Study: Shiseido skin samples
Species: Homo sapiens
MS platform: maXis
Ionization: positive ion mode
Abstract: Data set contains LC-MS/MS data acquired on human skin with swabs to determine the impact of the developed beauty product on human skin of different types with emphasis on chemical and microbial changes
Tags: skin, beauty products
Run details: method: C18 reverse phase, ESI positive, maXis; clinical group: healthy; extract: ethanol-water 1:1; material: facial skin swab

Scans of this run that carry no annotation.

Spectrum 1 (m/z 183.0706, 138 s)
'100.927' '4'
'109.957' '5'
'113.061' '6'
'123.078' '5'
'138.040' '9'
'139.049' '33'
'145.015' '6'
'147.967' '6'
'153.054' '15'
'159.970' '16'
'160.966' '2'
'161.064' '100'
'161.186' '4'
'161.812' '2'
'162.062' '7'
'177.977' '23'

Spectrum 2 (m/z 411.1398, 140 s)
'183.074' '6'
'189.044' '4'
'207.053' '4'
'229.133' '4'
'233.069' '7'
'235.088' '3'
'249.098' '4'
'251.079' '11'
'259.097' '3'
'276.067' '3'
'277.093' '18'
'298.841' '4'
'312.075' '3'
'321.117' '6'
'327.098' '4'
'327.202' '3'
'360.249' '3'
'365.148' '100'
'366.149' '19'
'367.152' '5'
'370.185' '5'
'388.883' '3'

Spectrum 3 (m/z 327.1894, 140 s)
'89.059' '55'
'89.084' '3'
'103.035' '3'
'107.070' '3'
'133.086' '100'
'134.092' '3'
'151.097' '2'
'161.115' '5'
'177.114' '45'
'178.121' '11'
'195.127' '5'
'221.136' '9'
'239.149' '16'
'247.122' '5'
'265.182' '4'
'268.924' '4'
'278.972' '3'
'283.176' '8'
'284.177' '4'
'285.101' '5'
'298.936' '4'
'325.148' '3'

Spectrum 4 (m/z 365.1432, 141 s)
'95.083' '25'
'156.094' '42'
'157.925' '24'
'165.160' '7'
'176.050' '37'
'197.009' '26'
'268.071' '24'
'270.102' '23'
'293.162' '31'
'330.274' '27'
'330.382' '39'
'335.365' '47'
'340.980' '4'
'346.176' '32'
'363.173' '100'

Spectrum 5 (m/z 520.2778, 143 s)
'133.086' '15'
'153.053' '11'
'171.065' '8'
'177.111' '8'
'185.079' '10'
'195.121' '14'
'215.090' '21'
'229.108' '7'
'239.149' '11'
'241.104' '7'
'259.117' '52'
'271.113' '24'
'273.135' '9'
'303.144' '38'
'304.146' '8'
'347.168' '22'
'348.171' '6'
'391.195' '5'
'471.241' '100'
'472.248' '29'
'473.250' '7'
'503.273' '6'

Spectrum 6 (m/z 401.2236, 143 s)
'83.046' '20'
'89.057' '17'
'133.085' '100'
'153.055' '21'
'157.130' '20'
'163.096' '16'
'187.152' '21'
'189.104' '40'
'195.132' '26'
'225.129' '21'
'234.141' '19'
'239.153' '19'
'260.909' '23'
'290.084' '40'
'299.085' '21'
'336.042' '19'
'339.198' '18'
'345.063' '18'
'350.967' '21'
'359.201' '18'
'360.065' '17'
'383.226' '22'

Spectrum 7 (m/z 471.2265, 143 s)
'89.058' '10'
'97.028' '12'
'109.026' '25'
'131.071' '11'
'133.085' '26'
'135.085' '10'
'153.054' '53'
'171.062' '43'
'177.114' '12'
'185.084' '25'
'197.081' '18'
'215.090' '60'
'220.099' '13'
'229.106' '14'
'259.118' '100'
'260.126' '14'
'261.119' '13'
'271.098' '12'
'299.171' '11'
'303.147' '79'
'347.178' '48'
'379.207' '13'

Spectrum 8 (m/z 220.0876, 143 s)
'75.023' '37'
'95.085' '36'
'104.033' '35'
'145.051' '25'
'154.060' '31'
'160.988' '19'
'167.062' '100'
'181.035' '19'
'189.075' '47'
'198.084' '85'
'202.987' '18'

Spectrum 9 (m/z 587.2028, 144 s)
'207.056' '4'
'229.033' '2'
'231.049' '2'
'233.074' '3'
'251.082' '3'
'273.059' '2'
'312.791' '2'
'321.092' '2'
'347.101' '11'
'365.110' '3'
'391.128' '8'
'392.135' '3'
'435.159' '4'
'479.177' '4'
'497.190' '5'
'525.255' '2'
'530.598' '2'
'541.215' '100'
'542.224' '21'
'543.230' '6'
'543.343' '2'
'545.205' '2'

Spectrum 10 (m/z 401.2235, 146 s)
'133.083' '62'
'145.087' '100'
'151.093' '18'
'165.001' '16'
'167.050' '64'
'177.112' '88'
'177.153' '37'
'189.112' '91'
'216.951' '31'
'233.137' '46'
'251.156' '51'
'252.153' '50'
'255.155' '49'
'259.114' '46'
'269.166' '22'
'307.160' '38'
'308.903' '23'
'335.111' '72'
'346.995' '26'
'374.904' '46'
'385.008' '36'
'390.900' '58'

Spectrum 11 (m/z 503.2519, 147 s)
'125.058' '7'
'133.086' '20'
'151.095' '19'
'153.055' '52'
'185.079' '8'
'195.122' '45'
'197.079' '15'
'215.090' '62'
'216.093' '9'
'241.106' '8'
'259.118' '100'
'260.122' '19'
'261.133' '7'
'285.131' '10'
'303.144' '55'
'304.147' '17'
'321.154' '23'
'347.168' '38'
'348.180' '8'
'391.195' '15'
'471.246' '38'
'472.246' '8'

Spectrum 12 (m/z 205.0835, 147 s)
'139.057' '16'
'142.983' '11'
'145.018' '6'
'161.065' '94'
'162.062' '8'
'170.962' '5'
'174.070' '4'
'181.036' '14'
'183.076' '100'
'189.042' '20'

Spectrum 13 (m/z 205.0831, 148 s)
'113.034' '4'
'125.094' '5'
'134.943' '5'
'139.050' '4'
'145.016' '4'
'160.051' '3'
'161.065' '30'
'163.025' '11'
'183.078' '100'
'184.782' '3'
'189.040' '15'
'189.177' '5'
'195.840' '2'
'196.080' '6'
'196.148' '1'

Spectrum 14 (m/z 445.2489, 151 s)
'84.058' '9'
'89.058' '8'
'101.058' '11'
'111.040' '11'
'133.085' '29'
'163.012' '8'
'177.107' '11'
'189.109' '13'
'193.087' '13'
'195.120' '15'
'199.113' '10'
'201.118' '10'
'221.135' '8'
'229.119' '17'
'239.149' '19'
'247.132' '21'
'265.143' '100'
'266.148' '27'
'293.126' '12'
'296.179' '11'
'357.223' '11'
'401.226' '14'

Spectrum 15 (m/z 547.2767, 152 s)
'109.028' '8'
'133.085' '12'
'153.054' '21'
'171.064' '5'
'195.122' '13'
'197.081' '14'
'215.091' '20'
'239.148' '8'
'241.106' '15'
'259.117' '36'
'260.121' '6'
'285.133' '5'
'303.143' '57'
'304.146' '11'
'347.169' '100'
'348.174' '19'
'349.178' '5'
'365.179' '5'
'391.196' '42'
'392.202' '5'
'515.268' '17'
'516.273' '6'

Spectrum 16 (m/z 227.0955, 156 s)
'140.049' '11'
'161.064' '13'
'181.036' '9'
'182.069' '14'
'183.077' '42'
'185.024' '9'
'189.041' '22'
'204.971' '3'
'205.092' '100'
'206.061' '8'
'206.095' '53'
'206.214' '4'
'207.052' '53'
'207.081' '11'
'208.055' '7'
'215.052' '9'
'220.111' '27'

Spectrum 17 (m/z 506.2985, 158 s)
'87.044' '3'
'133.085' '5'
'177.110' '6'
'178.116' '4'
'189.066' '4'
'239.143' '6'
'265.169' '4'
'283.167' '5'
'298.104' '4'
'334.119' '7'
'394.067' '4'
'394.209' '3'
'401.723' '4'
'416.863' '4'
'421.051' '3'
'443.166' '3'
'469.034' '3'
'489.291' '100'
'490.297' '29'
'491.298' '7'
'497.847' '4'
'498.485' '4'

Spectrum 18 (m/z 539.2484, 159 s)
'189.092' '49'
'193.087' '85'
'202.069' '44'
'207.101' '46'
'213.048' '50'
'219.100' '55'
'229.019' '46'
'239.139' '50'
'243.084' '54'
'296.992' '55'
'361.162' '49'
'374.107' '63'
'390.290' '57'
'426.052' '75'
'451.130' '46'
'493.162' '60'
'502.292' '73'
'507.243' '100'
'507.492' '50'
'519.008' '64'
'537.220' '91'
'537.249' '66'

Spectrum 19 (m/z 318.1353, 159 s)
'89.061' '100'
'97.026' '25'
'133.084' '56'
'151.096' '33'
'153.053' '67'
'177.124' '26'
'183.094' '22'
'193.063' '39'
'195.058' '62'
'195.124' '86'
'197.084' '36'
'219.077' '75'
'233.067' '23'
'239.148' '50'
'251.076' '25'
'259.118' '26'
'263.103' '35'
'283.173' '36'
'303.145' '39'
'304.136' '25'
'306.158' '30'
'316.141' '75'

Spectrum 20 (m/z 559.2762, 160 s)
'109.025' '4'
'133.085' '10'
'153.053' '8'
'177.117' '3'
'185.080' '4'
'195.121' '9'
'197.077' '6'
'215.092' '12'
'229.108' '4'
'239.149' '9'
'259.119' '18'
'260.130' '4'
'285.130' '5'
'303.142' '13'
'304.149' '9'
'305.144' '4'
'317.170' '4'
'326.127' '3'
'347.172' '15'
'391.201' '8'
'556.302' '100'
'557.302' '38'

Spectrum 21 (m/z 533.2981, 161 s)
'89.059' '40'
'133.087' '100'
'145.085' '18'
'151.095' '9'
'177.115' '65'
'189.111' '58'
'195.127' '11'
'196.126' '8'
'221.111' '8'
'221.137' '22'
'233.137' '10'
'239.149' '31'
'259.151' '11'
'265.157' '10'
'283.172' '18'
'295.174' '13'
'315.140' '10'
'317.156' '10'
'361.190' '9'
'485.258' '13'
'489.287' '13'
'510.133' '8'

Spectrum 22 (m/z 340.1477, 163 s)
'133.089' '6'
'153.054' '7'
'160.056' '4'
'163.027' '4'
'173.080' '11'
'193.035' '5'
'193.067' '10'
'197.082' '4'
'218.104' '5'
'219.076' '21'
'233.063' '6'
'235.068' '4'
'235.098' '4'
'237.061' '5'
'237.085' '5'
'252.104' '4'
'263.110' '14'
'284.119' '4'
'319.081' '4'
'322.146' '5'
'337.654' '26'
'338.156' '100'

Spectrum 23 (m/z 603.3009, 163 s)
'109.028' '25'
'133.086' '20'
'153.052' '24'
'195.124' '22'
'197.079' '15'
'241.104' '46'
'249.111' '81'
'250.116' '33'
'259.115' '28'
'267.130' '33'
'285.130' '58'
'303.142' '64'
'315.138' '47'
'329.156' '19'
'337.154' '42'
'347.171' '50'
'348.181' '21'
'391.196' '100'
'392.201' '24'
'435.222' '75'
'436.230' '18'
'479.246' '22'

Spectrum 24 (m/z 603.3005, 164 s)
'133.082' '32'
'151.096' '13'
'153.053' '23'
'197.081' '21'
'215.085' '25'
'239.142' '19'
'241.104' '18'
'249.110' '49'
'259.117' '34'
'267.122' '49'
'273.132' '20'
'285.140' '29'
'303.143' '90'
'315.137' '23'
'337.147' '30'
'347.169' '58'
'348.175' '16'
'359.161' '19'
'391.191' '40'
'435.222' '22'
'600.330' '100'
'601.329' '45'

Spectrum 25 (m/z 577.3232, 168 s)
'89.059' '47'
'133.085' '100'
'145.090' '31'
'167.065' '30'
'185.080' '28'
'195.120' '68'
'221.139' '27'
'229.104' '31'
'239.148' '59'
'266.173' '31'
'283.171' '56'
'285.125' '41'
'317.157' '30'
'339.195' '33'
'343.148' '35'
'359.159' '30'
'361.197' '64'
'378.133' '71'
'435.221' '29'
'479.243' '35'
'550.278' '34'
'575.209' '40'

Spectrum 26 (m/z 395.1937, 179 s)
'89.060' '27'
'109.027' '17'
'125.058' '12'
'129.050' '18'
'133.086' '51'
'151.096' '21'
'153.056' '28'
'173.078' '92'
'177.112' '27'
'195.120' '19'
'215.088' '14'
'217.104' '99'
'251.123' '14'
'261.130' '100'
'262.134' '15'
'303.141' '14'
'305.158' '64'
'306.160' '15'
'347.167' '25'
'349.182' '41'
'391.196' '18'
'393.213' '13'

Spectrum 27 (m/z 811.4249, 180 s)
'153.053' '27'
'197.080' '15'
'241.108' '44'
'259.122' '14'
'283.173' '14'
'285.134' '74'
'303.142' '48'
'329.160' '65'
'347.168' '93'
'348.178' '20'
'391.198' '94'
'392.197' '23'
'425.200' '25'
'435.224' '100'
'436.224' '15'
'479.250' '47'
'480.250' '16'
'523.274' '38'
'567.300' '47'
'611.327' '45'
'779.422' '53'
'780.437' '15'

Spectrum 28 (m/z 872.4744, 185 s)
'109.025' '46'
'133.084' '43'
'153.055' '26'
'177.112' '32'
'197.080' '30'
'241.107' '37'
'285.133' '41'
'329.159' '37'
'347.169' '54'
'391.194' '98'
'392.201' '17'
'435.220' '100'
'436.228' '46'
'437.233' '20'
'479.248' '75'
'480.257' '21'
'523.276' '91'
'524.267' '26'
'567.295' '40'
'611.335' '25'
'823.450' '37'
'824.449' '20'

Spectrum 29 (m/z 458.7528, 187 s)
'109.028' '34'
'133.085' '81'
'151.096' '18'
'153.054' '51'
'173.076' '39'
'177.114' '18'
'195.122' '80'
'197.078' '17'
'217.104' '56'
'239.149' '50'
'241.105' '24'
'261.131' '69'
'283.176' '39'
'285.130' '30'
'300.200' '26'
'305.154' '100'
'327.204' '30'
'347.170' '60'
'349.183' '71'
'391.205' '25'
'393.209' '51'
'435.221' '83'

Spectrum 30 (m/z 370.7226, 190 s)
'87.039' '13'
'89.058' '88'
'107.071' '19'
'125.062' '11'
'133.085' '100'
'134.089' '15'
'135.078' '11'
'175.101' '10'
'177.112' '49'
'186.115' '9'
'188.100' '14'
'199.125' '35'
'221.141' '18'
'275.861' '11'
'283.186' '9'
'306.901' '10'
'309.175' '11'
'314.853' '10'
'319.191' '9'
'327.197' '14'
'328.150' '9'
'362.220' '21'
